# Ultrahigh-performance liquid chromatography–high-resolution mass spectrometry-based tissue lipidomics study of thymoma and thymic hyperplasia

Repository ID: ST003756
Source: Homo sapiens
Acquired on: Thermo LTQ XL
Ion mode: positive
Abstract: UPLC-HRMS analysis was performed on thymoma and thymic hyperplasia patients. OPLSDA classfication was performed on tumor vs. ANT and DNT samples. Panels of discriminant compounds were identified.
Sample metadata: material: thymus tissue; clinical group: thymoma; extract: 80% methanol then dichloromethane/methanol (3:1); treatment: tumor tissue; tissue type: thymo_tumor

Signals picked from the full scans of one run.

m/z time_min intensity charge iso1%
932.790 15.65 1.7e4 1 68
230.175 15.65 1.6e4 - -
1080.821 15.65 1.4e4 - -
858.731 15.65 1.2e4 1 43
920.309 15.66 2.8e4 1 74
892.737 15.66 2.8e4 1 59
187.126 15.66 1.5e4 - -
200.008 15.66 1.2e4 - -
712.644 15.68 3.8e4 1 43
738.660 15.70 7.3e4 1 36
976.772 15.70 3.3e4 1 70
457.436 15.70 2.9e4 - -
1030.805 15.70 2.4e4 1 58
636.664 15.71 1.8e4 1 44
917.798 15.73 1.4e4 - -
926.758 15.73 1.1e4 1 69
384.371 15.73 1.1e4 - -
1028.803 15.74 5.4e4 1 62
1056.822 15.74 3.2e4 1 52
900.740 15.74 1.2e4 1 54
792.707 15.76 4.2e4 1 47
952.772 15.76 1.5e4 1 68
944.825 15.76 1.1e4 - -
122.096 15.78 1.8e4 - -
429.394 15.78 1.2e4 - -
1054.819 15.79 7.4e4 1 57
978.788 15.79 4.8e4 1 50
837.635 15.79 1.3e4 1 44
844.739 15.81 4.6e4 1 53
897.714 15.81 2.8e4 - -
436.341 15.81 2.3e4 - -
130.159 15.81 2.1e4 - -
120.044 15.81 1.3e4 - -
790.692 15.82 9.6e4 1 47
1080.835 15.82 2.6e4 1 57
916.795 15.82 2.6e4 - -
821.662 15.82 1.5e4 1 50
840.706 15.82 1.4e4 - -
890.780 15.84 5.1e4 1 56
864.764 15.84 2.1e4 - -
968.769 15.87 4.1e4 1 64
1031.822 15.87 3.2e4 - -
870.747 15.87 1.9e4 - -
842.724 15.89 1.1e5 1 47
114.066 15.89 2.4e4 - -
994.784 15.89 1.4e4 - -
881.779 15.92 1.3e4 - -
896.712 15.94 4.0e4 - -
880.693 15.94 3.2e4 - -
752.675 15.94 1.6e4 1 46
116.143 15.95 6.4e4 - -
880.759 15.95 2.8e4 1 65
915.682 15.95 2.2e4 1 59
897.759 15.95 1.1e4 - -
863.691 15.97 4.8e4 - -
994.328 15.97 2.3e4 1 83
899.708 15.97 2.1e4 1 52
865.767 15.97 1.4e4 - -
198.135 15.98 1.9e4 - -
972.799 15.98 1.8e4 - -
924.791 15.98 1.2e4 - -
101.085 16.00 3.5e4 - -
485.467 16.00 2.1e4 - -
880.673 16.00 1.9e4 - -
922.738 16.00 1.6e4 1 81
886.675 16.02 8.3e4 1 29
901.646 16.02 7.2e4 1 59
918.753 16.02 5.2e4 1 63
1059.839 16.02 1.3e4 1 33
100.974 16.03 5.9e4 - -
864.696 16.03 3.7e4 1 39
675.674 16.05 1.2e4 - -
1004.803 16.08 8.4e4 1 60
1030.819 16.08 5.2e4 - -
881.673 16.08 1.2e4 - -
771.646 16.08 1.1e4 - -
1056.835 16.09 2.4e4 1 67
778.691 16.09 2.3e4 1 47
740.676 16.11 5.1e4 1 42
839.652 16.11 1.8e4 - -
813.635 16.11 1.6e4 1 38
847.758 16.13 6.0e4 1 31
980.803 16.13 5.1e4 1 62
954.787 16.13 2.7e4 1 47
797.662 16.13 2.4e4 1 44
823.678 16.13 2.4e4 1 69
804.706 16.13 1.5e4 1 53
920.825 16.13 1.5e4 - -
970.785 16.14 1.0e5 1 55
996.800 16.14 5.6e4 1 62
918.811 16.14 3.3e4 - -
338.330 16.14 1.4e4 - -
163.004 16.16 7.4e4 - -
163.115 16.16 6.3e4 - -
849.693 16.16 3.2e4 1 62
865.668 16.16 3.2e4 1 53
847.742 16.16 1.8e4 - -
1082.850 16.16 1.5e4 1 74
1006.818 16.17 5.9e4 1 74
198.131 16.17 2.3e4 - -
873.771 16.19 9.1e4 1 21
1058.850 16.19 2.1e4 1 68
919.814 16.20 2.4e4 - -
1068.347 16.20 1.9e4 - -
200.006 16.20 1.8e4 - -
880.747 16.20 1.4e4 - -
897.804 16.22 3.2e4 - -
870.724 16.22 2.8e4 - -
870.798 16.22 2.3e4 - -
224.196 16.22 1.1e4 - -
338.335 16.22 1.1e4 - -
917.698 16.23 9.0e4 1 56
901.724 16.23 8.0e4 1 67
102.757 16.23 3.1e4 - -
198.136 16.23 2.8e4 - -
892.796 16.25 5.2e4 1 72
891.683 16.25 4.8e4 1 68
768.689 16.25 2.4e4 1 35
920.822 16.25 1.8e4 1 71
896.842 16.25 1.6e4 1 31
755.693 16.25 1.5e4 1 32
384.327 16.25 1.3e4 - -
866.781 16.25 1.3e4 - -
429.498 16.25 1.2e4 - -
875.710 16.26 6.0e4 1 56
1069.350 16.26 1.6e4 1 95
896.860 16.26 1.3e4 1 65
198.137 16.28 2.1e4 - -
924.825 16.28 1.8e4 - -
967.715 16.28 1.6e4 - -
384.371 16.28 1.1e4 - -
871.798 16.28 1.1e4 - -
102.421 16.29 6.9e4 - -
105.200 16.29 5.8e4 - -
105.312 16.29 3.3e4 - -
925.723 16.29 3.3e4 1 55
754.691 16.29 3.1e4 - -
951.741 16.29 1.7e4 1 55
998.815 16.31 4.2e4 - -
941.698 16.31 2.7e4 1 66
832.739 16.32 6.1e4 - -
714.618 16.32 2.6e4 1 55
1000.823 16.32 1.7e4 - -
780.707 16.34 8.2e4 1 49
200.011 16.34 1.6e4 - -
806.723 16.35 1.0e5 1 47
884.770 16.35 7.9e4 1 53
163.228 16.37 5.9e4 - -
163.339 16.37 4.0e4 - -
927.740 16.37 3.1e4 1 58
896.726 16.37 1.7e4 - -
976.831 16.39 3.1e4 - -
102.757 16.39 3.0e4 - -
999.819 16.39 3.0e4 - -
1024.831 16.39 1.8e4 1 77
265.196 16.39 1.1e4 - -
102.645 16.40 8.7e4 - -
1032.834 16.40 7.3e4 1 79
384.356 16.40 3.8e4 1 27
943.712 16.40 2.3e4 1 69
952.823 16.40 1.9e4 1 22
429.417 16.40 1.3e4 - -
384.330 16.40 1.1e4 - -
105.424 16.42 3.2e4 - -
833.742 16.42 2.9e4 - -
1142.366 16.42 1.5e4 - -
768.706 16.43 6.6e4 1 51
851.710 16.45 5.3e4 1 63
867.685 16.45 3.1e4 1 72
825.694 16.45 3.1e4 1 55
841.668 16.45 2.1e4 1 47
956.803 16.45 1.9e4 1 54
1144.366 16.45 1.5e4 1 60
922.737 16.45 1.3e4 - -
982.818 16.46 3.7e4 1 66
384.334 16.46 2.9e4 - -
1143.368 16.46 1.3e4 - -
872.811 16.48 1.1e5 - -
898.831 16.48 8.2e4 - -
873.727 16.48 5.8e4 - -
1008.833 16.49 3.4e4 1 90
100.202 16.49 3.3e4 - -
218.196 16.49 3.3e4 2 20
338.329 16.49 2.5e4 - -
1034.848 16.49 2.1e4 - -
218.446 16.49 1.8e4 - -
899.859 16.49 1.6e4 - -
914.791 16.49 1.6e4 1 57
966.396 16.49 1.4e4 - -
224.950 16.49 1.3e4 - -
899.002 16.49 1.3e4 - -
919.714 16.51 1.0e5 1 57
903.739 16.51 9.4e4 1 64
198.136 16.51 4.8e4 - -
1000.831 16.51 4.0e4 - -
200.003 16.51 2.9e4 - -
224.699 16.51 2.7e4 - -
903.809 16.51 2.5e4 - -
872.979 16.51 1.7e4 - -
338.333 16.51 1.7e4 - -
855.744 16.51 1.5e4 - -
882.762 16.51 1.4e4 - -
356.352 16.51 1.4e4 - -
618.499 16.51 1.3e4 - -
916.812 16.51 1.2e4 - -
894.811 16.51 1.2e4 - -
873.137 16.51 1.1e4 - -
846.689 16.51 1.1e4 - -
873.810 16.52 8.0e4 1 31
899.747 16.52 5.6e4 1 37
899.838 16.52 5.3e4 1 48
846.807 16.52 2.5e4 - -
200.001 16.52 1.8e4 - -
846.701 16.52 1.4e4 - -
1044.841 16.52 1.3e4 - -
942.810 16.52 1.3e4 1 84
873.153 16.52 1.1e4 2 156
872.600 16.54 1.9e4 3 111
898.924 16.54 1.7e4 1 66
898.646 16.54 1.6e4 - -
1035.853 16.54 1.4e4 - -
770.714 16.54 1.2e4 - -
878.727 16.55 9.0e4 - -
928.822 16.55 8.0e4 1 23
899.828 16.55 5.3e4 - -
872.859 16.55 4.3e4 1 50
898.878 16.55 2.7e4 1 63
910.784 16.55 1.9e4 1 71
1136.911 16.55 1.2e4 - -
898.718 16.56 2.8e4 - -
872.651 16.56 2.2e4 - -
920.826 16.56 1.4e4 - -
198.138 16.58 3.8e4 - -
899.708 16.58 1.7e4 - -
898.662 16.58 1.5e4 - -
873.891 16.58 1.5e4 - -
936.800 16.58 1.4e4 - -
384.364 16.58 1.4e4 - -
384.324 16.58 1.2e4 - -
130.086 16.58 1.1e4 - -
895.815 16.58 1.1e4 - -
782.723 16.59 6.8e4 1 49
856.744 16.59 1.5e4 - -
1026.846 16.59 1.3e4 - -
969.728 16.59 1.3e4 1 55
105.535 16.59 1.2e4 - -
105.424 16.61 3.4e4 - -
1001.834 16.61 2.4e4 - -
846.730 16.61 1.7e4 - -
940.804 16.61 1.2e4 - -
926.837 16.62 3.1e4 - -
899.880 16.62 1.5e4 - -
837.774 16.62 1.1e4 - -
898.741 16.64 3.9e4 - -
716.633 16.64 1.9e4 1 52
872.679 16.64 1.5e4 - -
384.338 16.65 3.6e4 - -
915.818 16.65 1.5e4 - -
784.730 16.65 1.3e4 - -
105.759 16.65 1.2e4 - -
102.869 16.67 9.9e4 - -
105.648 16.67 4.0e4 - -
102.981 16.67 3.4e4 - -
912.800 16.67 3.3e4 1 68
929.754 16.67 3.1e4 1 53
945.729 16.67 2.7e4 1 68
979.856 16.68 1.6e4 - -
423.306 16.68 1.1e4 - -
384.337 16.70 3.4e4 - -
898.847 16.70 3.0e4 - -
198.140 16.70 2.5e4 - -
1060.867 16.70 1.8e4 1 70
666.618 16.70 1.7e4 - -
924.758 16.70 1.6e4 - -
900.744 16.73 3.4e4 - -
1010.851 16.73 2.4e4 - -
848.718 16.73 2.0e4 - -
1003.849 16.73 1.7e4 1 41
827.708 16.73 1.5e4 1 57
692.634 16.73 1.2e4 - -
874.732 16.74 5.5e4 - -
797.742 16.74 5.0e4 1 34
853.726 16.74 4.6e4 - -
874.893 16.74 3.4e4 1 87
900.911 16.74 2.3e4 - -
339.332 16.74 1.3e4 - -
875.749 16.76 1.1e5 1 25
869.700 16.76 3.0e4 - -
874.535 16.76 2.1e4 2 89
200.010 16.76 1.9e4 - -
875.030 16.76 1.6e4 - -
339.337 16.76 1.5e4 - -
1046.856 16.76 1.2e4 - -
875.821 16.77 9.6e4 1 34
901.781 16.77 8.0e4 - -
921.729 16.77 7.5e4 1 73
283.742 16.77 6.9e4 - -
198.135 16.77 6.0e4 - -
218.700 16.77 4.9e4 - -
903.840 16.77 4.4e4 - -
200.004 16.77 3.5e4 - -
225.203 16.77 2.9e4 - -
218.950 16.77 2.7e4 - -
1002.847 16.77 2.5e4 - -
918.811 16.77 1.9e4 1 67
900.597 16.77 1.9e4 3 103
875.054 16.77 1.7e4 - -
225.454 16.77 1.6e4 - -
958.877 16.77 1.6e4 1 57
906.786 16.77 1.5e4 - -
212.196 16.77 1.4e4 - -
944.827 16.77 1.3e4 - -
218.825 16.77 1.2e4 - -
942.824 16.77 1.2e4 - -
905.755 16.79 1.0e5 1 57
825.763 16.79 2.7e4 - -
338.333 16.79 2.6e4 - -
384.338 16.79 2.5e4 - -
875.092 16.79 2.2e4 - -
800.008 16.79 2.1e4 - -
875.630 16.79 1.9e4 - -
875.158 16.79 1.2e4 - -
221.916 16.79 1.2e4 - -
796.739 16.80 9.8e4 - -
874.847 16.80 7.9e4 1 51
874.713 16.80 6.4e4 1 49
900.864 16.80 4.5e4 1 51
874.592 16.80 3.7e4 3 106
905.825 16.80 3.5e4 - -
200.004 16.80 3.4e4 - -
900.896 16.80 3.4e4 1 70
900.734 16.80 2.6e4 - -
874.628 16.80 2.3e4 3 100
900.707 16.80 2.2e4 - -
870.705 16.80 1.7e4 - -
875.070 16.80 1.6e4 - -
942.847 16.80 1.3e4 - -
938.816 16.80 1.2e4 1 90
854.730 16.82 3.5e4 - -
874.937 16.82 2.9e4 - -
872.797 16.82 2.2e4 - -
900.963 16.82 1.8e4 - -
900.981 16.82 1.2e4 - -
977.834 16.83 8.8e4 - -
875.732 16.83 2.8e4 - -
875.673 16.83 1.8e4 - -
1011.852 16.83 1.6e4 - -
984.834 16.83 1.3e4 - -
198.133 16.85 4.3e4 - -
874.919 16.85 2.7e4 - -
273.494 16.85 2.4e4 - -
900.696 16.85 1.9e4 - -
848.681 16.85 1.3e4 - -
601.480 16.85 1.2e4 - -
901.911 16.85 1.2e4 - -
871.767 16.86 1.4e4 - -
874.608 16.86 1.3e4 - -
856.776 16.86 1.2e4 - -
1036.865 16.88 1.3e4 - -
187.126 16.89 1.3e4 - -
916.831 16.91 3.8e4 1 62
907.761 16.91 1.9e4 - -
1045.850 16.91 1.6e4 - -
932.772 16.91 1.1e4 - -
810.755 16.92 1.0e5 1 48
874.749 16.92 7.4e4 1 57
900.762 16.92 4.0e4 - -
914.815 16.94 5.2e4 1 65
105.872 16.94 1.3e4 - -
102.981 16.95 8.7e4 - -
978.847 16.95 7.5e4 1 59
103.093 16.95 4.8e4 - -
1004.863 16.97 2.0e4 - -
882.787 16.97 1.9e4 1 65
947.745 16.97 1.5e4 1 79
931.770 16.97 1.4e4 - -
812.761 16.98 1.2e4 - -
876.673 17.01 1.6e4 - -
908.800 17.01 1.4e4 - -
877.838 17.04 6.8e4 1 36
903.779 17.04 4.5e4 1 43
198.134 17.04 4.1e4 - -
903.873 17.04 3.8e4 - -
877.753 17.04 3.7e4 1 40
905.856 17.04 3.2e4 - -
200.006 17.04 3.2e4 - -
219.204 17.04 2.9e4 - -
871.716 17.04 1.9e4 - -
219.454 17.04 1.7e4 - -
1005.867 17.04 1.6e4 - -
800.015 17.04 1.6e4 - -
966.450 17.04 1.5e4 - -
225.958 17.04 1.2e4 - -
921.832 17.04 1.2e4 - -
907.771 17.06 9.6e4 1 66
897.731 17.06 9.3e4 1 59
923.745 17.06 6.5e4 1 63
103.205 17.06 5.4e4 - -
198.136 17.06 3.8e4 - -
225.707 17.06 1.9e4 - -
